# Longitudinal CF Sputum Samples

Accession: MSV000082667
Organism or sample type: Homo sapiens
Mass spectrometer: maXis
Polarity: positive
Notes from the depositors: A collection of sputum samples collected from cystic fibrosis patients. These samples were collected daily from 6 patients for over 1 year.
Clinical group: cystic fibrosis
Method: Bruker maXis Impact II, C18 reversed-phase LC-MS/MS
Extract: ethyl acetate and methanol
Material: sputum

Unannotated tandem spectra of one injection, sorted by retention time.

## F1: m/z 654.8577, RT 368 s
- > 30 %: 187.1445,437.1937,215.1373
- 10–30 %: 343.1948,575.3345,120.0814,361.7044,462.2492,576.3558,315.1912,101.0740,646.4084,302.1542,438.1890,165.0991,577.3329,220.1184,191.1484,632.3893,209.0911,507.2611,605.3091

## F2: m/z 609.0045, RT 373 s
- > 30 %: 243.1320,136.0750,197.1246,249.1543,302.1331
- 10–30 %: 277.1519,415.2175,194.1161,548.2656,261.1442,215.1387,84.0475,567.6652,459.2129,240.1283,243.3044,419.2439,387.2210,133.1057,490.2997,405.2066,244.1331

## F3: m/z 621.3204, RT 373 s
- > 30 %: 136.0735,249.1581
- 10–30 %: 283.0196,550.2504,338.2749,277.1514,361.2730,337.2707,362.2757,269.1317,598.9926,217.1647
- ≤ 10 %: 505.1053,119.0496,415.2034,85.0463,554.3243,587.9541,340.2207,437.1998,151.9742,231.0674

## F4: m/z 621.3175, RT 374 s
- > 30 %: 361.2731
- 10–30 %: 362.2765,568.6463
- ≤ 10 %: 568.9784,437.1910,136.0725,249.1602,203.1816,363.2786,270.2299,269.2297,283.0102,522.7864,546.4781,618.7430,129.0800,149.1018,243.1373,253.1045,621.3240,325.2564,578.2812

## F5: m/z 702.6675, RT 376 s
- > 30 %: 184.0731
- 10–30 %: 337.2711
- ≤ 10 %: 659.3147,364.2608,255.0952,563.5391,339.2863,512.2438,273.1086,669.3077,559.5066,660.3109,185.0800,386.1877,617.2870,437.2032,687.3176,358.1968,561.5276,560.5200,643.3472,379.6947

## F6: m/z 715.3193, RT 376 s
- > 30 %: 715.3152
- 10–30 %: 184.0706,577.5483
- ≤ 10 %: 667.6327,437.2028,438.1919,297.1268,708.9844,453.1685,123.0792,249.1638,709.3107,624.6033,565.2424,378.2672,666.3649,680.8041,129.0994,576.5045,583.2775,497.2490,682.3559

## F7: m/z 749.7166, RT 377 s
- > 30 %: 361.2749,184.0734,249.1599,277.1536,606.5552,136.0759,605.5491,746.6061,611.5392
- 10–30 %: 392.2926,747.6036,749.7180,348.1897,278.1602,518.2938,484.2849,437.1901
- ≤ 10 %: 390.2684,185.0768,283.1306,745.3943,362.2762

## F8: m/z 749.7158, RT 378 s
- > 30 %: 361.2731,184.0734,605.5433,606.5491,392.2900,746.6054
- 10–30 %: 249.1576,362.2794,611.5323,747.6104,136.0757,277.1546,389.3022,185.0754,390.2791,364.2589
- ≤ 10 %: 359.2578,749.7133,348.1816,242.1489,365.2623,305.2975

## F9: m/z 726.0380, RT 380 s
- > 30 %: 585.5254,337.2702,277.1504,339.2889,390.2785,249.1582,361.2738,136.0749,586.5303
- 10–30 %: 587.5406,726.0375,392.2868,184.0718,391.2293,362.2739,250.1576,518.3054,460.2803,475.7404,505.3501,487.9237,590.8399

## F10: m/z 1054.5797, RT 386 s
- > 30 %: 358.1697
- 10–30 %: 359.1751
- ≤ 10 %: 471.2651,1054.5779,341.1628,337.2784,99.0436,848.8481,1052.0645,478.2831,618.3675,764.9152,957.5156,261.1140,484.2793,1052.8441,777.3056,147.0723,231.1720,584.3260,358.2569,374.2027

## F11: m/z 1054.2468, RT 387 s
- > 30 %: 358.1702
- 10–30 %: 1054.2396,359.1743
- ≤ 10 %: 478.2883,471.2580,472.2600,337.2668,342.1493,360.1707,1051.5315,813.9103,1051.5735,1052.1106,1052.5697,967.5627,791.5886,1015.2066,965.8423,341.1449,202.0834,1052.0275,1006.2200

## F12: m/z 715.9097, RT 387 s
- > 30 %: 184.0721,715.9113,577.5107,337.2723,215.1379
- 10–30 %: 339.2797,575.4947,594.8436,111.1389
- ≤ 10 %: 283.1086,579.5178,341.1887,265.2133,242.1442,254.1236,279.1186,688.4217,177.0898,137.0588,299.0869,460.2672,318.2959

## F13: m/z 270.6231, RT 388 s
- > 30 %: 190.9606,136.9290
- 10–30 %: 228.9780,172.9515,154.9440,208.9684,192.9568,119.0835,256.2609,97.0673,246.9890,216.0846,111.0865,203.1826
- ≤ 10 %: 159.1139,167.0234,116.9867,117.0682,184.0780,102.0906,122.0667,141.0192

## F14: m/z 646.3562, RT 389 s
- > 30 %: 313.2733,162.0753,314.2783
- 10–30 %: 173.0192,163.1505,497.1999,522.1386,427.1889,300.2871,104.1089,495.1777
- ≤ 10 %: 437.1970,491.1475,634.7856,211.1098,84.0942,366.1324,397.2206,135.1149,407.2385,284.1931,313.1046

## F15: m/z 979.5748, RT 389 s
- > 30 %: 361.2739,502.2891,337.2743,482.3208,478.2911,362.2732
- 10–30 %: 503.2932,184.0716,542.3170,339.2804,242.1468,504.3011,483.3378,338.2684,437.1829,479.2997,339.3348,735.3728
- ≤ 10 %: 387.2090,569.2515,282.2937,159.0889

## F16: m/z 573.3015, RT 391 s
- > 30 %: 313.2719
- 10–30 %: 314.2771,261.0396
- ≤ 10 %: 129.1008,133.0617,173.0186,510.1637,335.0737,155.0079,79.0554,95.0842,238.0239,85.0987,316.1184,513.1778,196.0738,97.0634,213.1141,124.9991,244.1710,206.1907,308.1512

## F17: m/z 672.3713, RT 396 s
- > 30 %: 184.0733,339.2841,162.0755,340.2877
- 10–30 %: 138.0578,311.2541,282.2848,139.0595,185.0770,313.2704,252.2880,173.0193,198.0862,163.0804,124.9825,186.0923,144.0657,135.0013
- ≤ 10 %: 192.0978,615.7294,385.2109,395.1840

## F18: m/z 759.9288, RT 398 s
- > 30 %: 184.0726
- 10–30 %: 577.5150,204.0873,366.1396,274.0935,520.5051,292.1010
- ≤ 10 %: 185.0745,168.0676,138.0569,476.2675,752.9240,136.0771,313.2684,756.5717,339.2869,615.5668,264.2660,437.2082,521.5209,604.8281,517.2467

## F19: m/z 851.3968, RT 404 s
- > 30 %: 184.0728,437.1930
- 10–30 %: 438.2010,807.9910
- ≤ 10 %: 339.2855,575.4904,752.7307,808.9978,86.0987,185.0755,694.3520,516.9552,832.4761,439.1913,265.2530,521.1667,813.7687,99.0429,343.2321,149.1549,282.2924,842.3438

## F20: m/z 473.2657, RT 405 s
- > 30 %: 433.2323
- 10–30 %: 313.2735,415.2242
- ≤ 10 %: 434.2379,120.9686,449.1964,416.2186,353.2701,364.9675,176.9957,145.9971,308.9445,467.1982

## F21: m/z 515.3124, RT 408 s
- > 30 %: 459.2466
- 10–30 %: 104.1068,515.3084
- ≤ 10 %: 313.2742,485.7749,460.2557,478.3308,146.9819,415.2188,486.2734,86.0980,240.0980

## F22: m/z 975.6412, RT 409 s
- > 30 %: 496.3381
- 10–30 %: 497.3423,630.6174
- ≤ 10 %: 631.6242,498.3503,264.2701,955.7258,184.0756,518.3193,954.7294,632.6218,265.2706,339.2908,104.1059,612.6058,613.6133

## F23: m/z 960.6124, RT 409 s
- > 30 %: 339.2871,480.3056
- 10–30 %: 340.2912
- ≤ 10 %: 481.3104,341.2928,522.3510,497.3624,496.3457,518.3091,544.3401,339.3615,339.2481

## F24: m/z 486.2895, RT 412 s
- > 30 %: 313.2734,314.2761
- 10–30 %: 155.0107
- ≤ 10 %: 98.9840,239.2372,109.1009,315.2777,222.2299,423.2130,257.2491,173.0166,240.2346,123.1181,95.0841

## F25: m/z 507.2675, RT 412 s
- > 30 %: 195.0021,184.0703,313.2689,507.2679
- 10–30 %: 176.9893,363.2903,291.1590,269.0486,97.0667,478.2574,120.0771
- ≤ 10 %: 104.1100,358.1466,175.9890,255.0285,419.3016,250.9816,445.2801,349.2083,178.0019,475.2412,315.2846

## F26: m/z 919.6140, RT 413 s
- > 30 %: 480.3071,440.3117,339.2888
- 10–30 %: 462.2940,481.3105,441.3159,397.2703,340.2917,422.2993
- ≤ 10 %: 398.2698,463.2986,423.3057,442.3145,379.2513,216.0608,292.0959,482.3212,174.0253,308.2914,302.2986

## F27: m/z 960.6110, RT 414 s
- > 30 %: 480.3069,482.3591,339.2882
- 10–30 %: 481.3101,462.2962,483.3642,340.2925
- ≤ 10 %: 104.1080,463.2976,419.2543,522.3530,308.2935,484.3633,216.0611

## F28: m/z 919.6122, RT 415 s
- > 30 %: 482.3588,480.3066,339.2878,438.2956
- 10–30 %: 483.3616,481.3106,440.3089,462.2923,439.2972
- ≤ 10 %: 419.2494,463.2994,340.2958,266.2820,504.3409,441.3115,284.2932,308.2975,422.2997,420.2852,104.1070,216.0615,484.3616

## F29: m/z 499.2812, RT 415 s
- > 30 %: 459.2479,184.0722,475.2126
- 10–30 %: 104.1075,339.2856,441.2349,496.3403,457.1977
- ≤ 10 %: 482.3550,476.2103,497.3384,361.2778,313.2697,460.2559,469.7785,478.7951,364.9723,185.0755,493.2321,258.1063,253.1444,195.0001

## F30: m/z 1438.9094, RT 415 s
- > 30 %: 482.3605,522.3536,480.3075
- 10–30 %: 523.3573,483.3587,959.6044,481.3118,524.3571,504.3417
- ≤ 10 %: 1001.6625,1003.7200,961.6388,960.6213,523.4025,961.6098,963.7336,439.3102,1002.6830,339.2855,962.6672,503.2868,994.6936

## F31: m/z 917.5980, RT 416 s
- > 30 %: 482.3589,480.3070,438.2962
- 10–30 %: 339.2884,483.3620,481.3121,462.2988
- ≤ 10 %: 439.3006,340.2903,484.3647,104.1062,419.2506,463.3006,420.2861

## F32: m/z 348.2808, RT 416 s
- > 30 %: 255.2307,312.2888,102.0903,302.1973,123.1153,313.2909
- 10–30 %: 256.2339
- ≤ 10 %: 128.1079,338.3069,339.3037,314.2961,101.0214,174.9097,270.2400,185.1728,234.1756,103.0979,276.0564,123.0833,284.2266,303.1963,284.1803

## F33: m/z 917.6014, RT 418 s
- > 30 %: 480.3425
- 10–30 %: 481.3457,482.3585
- ≤ 10 %: 339.2860,438.2963,483.3665,522.3528,104.1070,655.5773,462.2989,184.0730,340.2917,544.3444,656.5622,502.3251

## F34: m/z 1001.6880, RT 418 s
- > 30 %: 522.3540,480.3412,523.3571
- 10–30 %: 1001.6880,481.3480,104.1074,482.3580
- ≤ 10 %: 184.0717,544.3385,524.3593,483.3590,504.3437,366.1410,502.3264

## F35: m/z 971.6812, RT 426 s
- > 30 %: 508.3735,509.3780
- 10–30 %: 630.6135
- ≤ 10 %: 510.3568,464.3116,104.1065,506.3228,264.2677,631.6180,506.3573,954.7195,365.3019,511.3759

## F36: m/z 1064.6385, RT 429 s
- > 30 %: 464.3125
- 10–30 %: 465.3102,466.3266,204.0888
- ≤ 10 %: 366.1360,446.2965,564.5384,520.5252,565.2541,333.1692,874.5394,1049.7056,452.3013,530.3461,371.2517,209.1102,832.2609,606.5403,1062.9939,821.9545,219.1311,233.1635

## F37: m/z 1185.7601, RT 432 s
- > 30 %: 1185.7667
- 10–30 %: 184.0758,726.5531
- ≤ 10 %: 727.5596,721.5805,772.6174,452.3183,734.5642,605.5442,770.5911,366.1357,720.5909,769.6041,874.6951,733.5375,607.7712,786.6039,752.5928,793.5840,773.6937,895.5552,703.5540

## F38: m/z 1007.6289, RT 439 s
- > 30 %: 341.3047
- 10–30 %: 524.3665,482.3178,184.0738,342.3091,483.3307
- ≤ 10 %: 339.2878,621.4150,120.0825,425.3208,526.3009,525.3790,340.3033,570.2658,341.3793,421.2608,343.3146,547.3602,136.0711,341.4025,97.0966,482.2470

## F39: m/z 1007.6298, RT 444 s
- > 30 %: 482.3227
- 10–30 %: 483.3270,341.3032,464.3124
- ≤ 10 %: 524.3649,526.3047,342.3087,465.3201,421.2698,484.3306,508.2975,522.3986,184.0731,527.2930

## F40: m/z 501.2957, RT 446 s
- > 30 %: 461.2615
- 10–30 %: 341.3015
- ≤ 10 %: 443.2536,361.2675,145.9986,462.2692,495.2328,195.0022,342.3158,248.2127,461.4168

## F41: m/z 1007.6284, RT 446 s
- > 30 %: 524.3685
- 10–30 %: 525.3730,482.3225
- ≤ 10 %: 526.3752,341.3029,483.3250,506.3596,184.0709,104.1062,464.3134

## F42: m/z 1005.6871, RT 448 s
- > 30 %: 524.3705,525.3732
- 10–30 %: 546.3475
- ≤ 10 %: 526.3729,482.3218,766.5574,682.6368,524.3035,506.3738,547.3467,184.0739,464.2940,104.1280,168.0863,183.1452,424.2341

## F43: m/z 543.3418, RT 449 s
- > 30 %: 487.2784
- 10–30 %: 104.1053
- ≤ 10 %: 488.2827,543.3449,184.0756,341.3067,309.2015,201.1324,339.1899,513.8095,371.6814,139.1139,165.0544,487.4039,95.0513,385.7781,111.0879,229.1308,332.1060,313.1339,383.2028,353.1659

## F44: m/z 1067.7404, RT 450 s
- > 30 %: 1067.7465
- 10–30 %: 546.3481,247.1115,104.1066,547.3450,524.3684,753.5674,835.6099,392.2887,808.5748,404.2633,851.6495,810.5955,887.1216,525.3755
- ≤ 10 %: 722.5032,520.5123,389.2982,766.5643,340.2990,767.8897,792.5930

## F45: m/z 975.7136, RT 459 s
- > 30 %: 510.3896,508.3752
- 10–30 %: 511.3930,630.6184,509.3793
- ≤ 10 %: 264.2654,104.1061,512.3954,466.3254,631.6133,265.2657,954.7192,632.6245,532.3657,612.6015,956.7144,510.2855,955.7352

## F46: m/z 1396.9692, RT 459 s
- > 30 %: 466.3270
- 10–30 %: 467.3310,510.3893,931.6476,508.3759
- ≤ 10 %: 932.6695,511.4016,933.6924,509.3686,184.0756,512.3936,933.6514,204.0877,366.1422,747.6103

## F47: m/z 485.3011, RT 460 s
- > 30 %: 445.2671
- 10–30 %: 427.2531
- ≤ 10 %: 176.9921,446.2637,365.2952,311.3113,312.3226,479.2357,342.3040,445.3430,125.0981,377.7637,107.0906,326.9615,323.2648,364.9613,99.0458,396.2572,137.0945,480.2526,374.6900,262.1567

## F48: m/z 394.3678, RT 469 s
- > 30 %: 255.2301,312.2864
- 10–30 %: 102.0905,256.2357,313.2906
- ≤ 10 %: 190.9609,175.1473,225.0523,104.1092,327.1040,202.1163,189.0168,125.1096,273.0617,257.2320,215.0423,169.0856,84.0824,123.0779,199.1450,372.2321,176.9750

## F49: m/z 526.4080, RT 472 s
- > 30 %: 312.2878,255.2298
- 10–30 %: 341.3015,123.1169,313.2949,256.2333,184.0729
- ≤ 10 %: 526.4085,104.1045,98.9832,338.3082,124.9990,102.0901,524.3677,95.0832,342.3103,379.1958,339.3081,135.0011,239.0923,343.3095,101.0605

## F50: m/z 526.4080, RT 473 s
- > 30 %: 312.2885,255.2304
- 10–30 %: 102.0922,313.2911,123.1167,526.4067
- ≤ 10 %: 256.2363,104.1054,115.0384,341.3055,184.0723,338.3041,128.1051,314.2967,339.3103

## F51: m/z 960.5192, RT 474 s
- > 30 %: 237.1224
- 10–30 %: 120.0802,683.3152,704.2874,782.3790,930.8323,955.5280,555.2562,881.4807,890.4836
- ≤ 10 %: 930.5074,890.9833,931.1581,686.2828,783.3939,960.5184,954.5172,956.0322,899.9789,384.1890,791.9361,504.1746

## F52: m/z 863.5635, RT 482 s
- > 30 %: 603.5317,604.5359,184.0756
- 10–30 %: 601.5162,605.5502,602.5181
- ≤ 10 %: 520.5103,283.0242,264.2661,282.2737,95.0855,208.0053,143.1179,502.4996,522.5262,599.4969,264.2441,612.5345,263.2326,483.3635,177.1619,432.3201

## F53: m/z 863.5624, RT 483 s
- > 30 %: 603.5323,604.5350,184.0724,601.5212
- 10–30 %: 602.5181,605.5528,520.5085,264.2651
- ≤ 10 %: 339.2831,844.5901,606.5447,121.1026,743.5071,129.0662,745.5966,548.2055,185.0734,163.1440,358.1714,109.1104,860.5945,845.6407

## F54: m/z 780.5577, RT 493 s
- > 30 %: 184.0725
- 10–30 %: 146.9823,780.5491,361.2723
- ≤ 10 %: 721.4783,387.2880,597.4833,389.3034,575.4982,722.4818,390.3040,723.4916,637.5546,599.4922,598.4896,388.2892,641.5745,638.5539,418.3048,105.0704

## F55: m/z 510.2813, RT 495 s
- > 30 %: 510.2816,453.2170
- 10–30 %: 140.0719,94.0743,184.0710,422.1597,454.2055,139.0747,193.1166,369.3310,264.2657,323.1077,83.0490,167.0689,293.1292,455.2243
- ≤ 10 %: 283.2596,198.9913,282.1338,303.1851,186.0516,427.3288

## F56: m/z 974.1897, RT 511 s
- > 30 %: 630.6130,631.6182,954.7184
- 10–30 %: 648.6252,955.7224,237.1203,649.6304,956.7402
- ≤ 10 %: 650.6478,613.6092,612.6059,632.6258,417.1298,614.6359,757.5533,744.6003,746.2933,728.2982,311.1623,968.4909,747.3101,740.5209

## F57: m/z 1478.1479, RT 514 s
- > 30 %: 1478.1539,752.5516,760.5806,726.5546
- 10–30 %: 184.0732,724.5296,746.5979,1476.1454,753.5521,754.5704,734.5620,718.5809,758.5848,744.5897,720.5919,810.5970,782.5580,719.5692,781.5420,727.5491,361.2728,747.6006

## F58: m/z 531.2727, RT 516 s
- > 30 %: 119.0857
- 10–30 %: 263.1260,120.0904,135.0813
- ≤ 10 %: 133.0675,118.1453,213.0444,361.3030,157.0955,163.0255,107.0844,159.1145,485.2608,115.0538,191.1065,266.0364,132.1004,184.0766,145.0456,85.0400,119.1343,99.0451

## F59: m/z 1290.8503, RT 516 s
- > 30 %: 760.5837,761.5878,758.5679
- 10–30 %: 184.0719,759.5692,762.5894
- ≤ 10 %: 763.5972,756.5435,564.4331,757.5536,565.4314,766.5743

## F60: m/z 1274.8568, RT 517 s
- > 30 %: 744.5876,745.5911,746.6003
- 10–30 %: 184.0721,747.6104
- ≤ 10 %: 742.5652,740.5533,185.0763,748.6097,741.5527
